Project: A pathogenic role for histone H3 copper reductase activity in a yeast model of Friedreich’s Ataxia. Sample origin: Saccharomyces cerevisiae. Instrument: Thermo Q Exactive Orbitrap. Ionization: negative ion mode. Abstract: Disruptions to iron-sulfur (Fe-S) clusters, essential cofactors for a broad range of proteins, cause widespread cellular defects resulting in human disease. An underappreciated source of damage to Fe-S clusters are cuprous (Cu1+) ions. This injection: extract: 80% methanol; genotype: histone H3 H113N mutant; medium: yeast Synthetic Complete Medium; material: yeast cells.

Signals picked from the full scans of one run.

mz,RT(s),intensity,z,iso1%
148.018,306,2.3e5,-,-
269.187,306,2.0e5,-,-
352.125,306,1.4e5,-,-
148.026,306,1.2e5,-,-
319.097,306,1.2e5,-,-
119.053,306,1.1e5,-,-
384.116,306,9.1e4,-,-
392.113,306,8.2e4,-,-
464.153,309,4.4e5,1,24
326.091,309,2.6e5,-,-
148.031,309,1.9e5,-,-
146.024,309,1.2e5,-,-
166.993,309,1.2e5,-,-
515.174,309,1.2e5,-,-
203.047,309,1.1e5,-,-
471.148,309,9.0e4,-,-
324.094,309,6.5e4,-,-
267.027,312,8.1e5,-,-
148.049,312,5.2e5,-,-
441.174,312,4.7e5,-,-
221.066,312,3.2e5,-,-
147.994,312,3.2e5,-,-
203.115,312,2.4e5,-,-
203.053,312,2.3e5,-,-
267.115,312,2.1e5,-,-
316.151,312,1.4e5,-,-
746.242,312,1.4e5,-,-
487.158,312,1.4e5,-,-
360.071,312,1.1e5,-,-
328.107,312,1.1e5,-,-
298.097,312,1.1e5,-,-
125.034,312,6.3e4,-,-
471.163,314,1.6e6,1,23
739.245,314,1.2e6,1,37
203.067,314,8.6e5,-,-
306.084,314,4.4e5,-,-
149.042,314,4.3e5,-,-
191.055,314,3.5e5,-,-
363.061,314,2.6e5,-,-
297.095,314,2.4e5,-,-
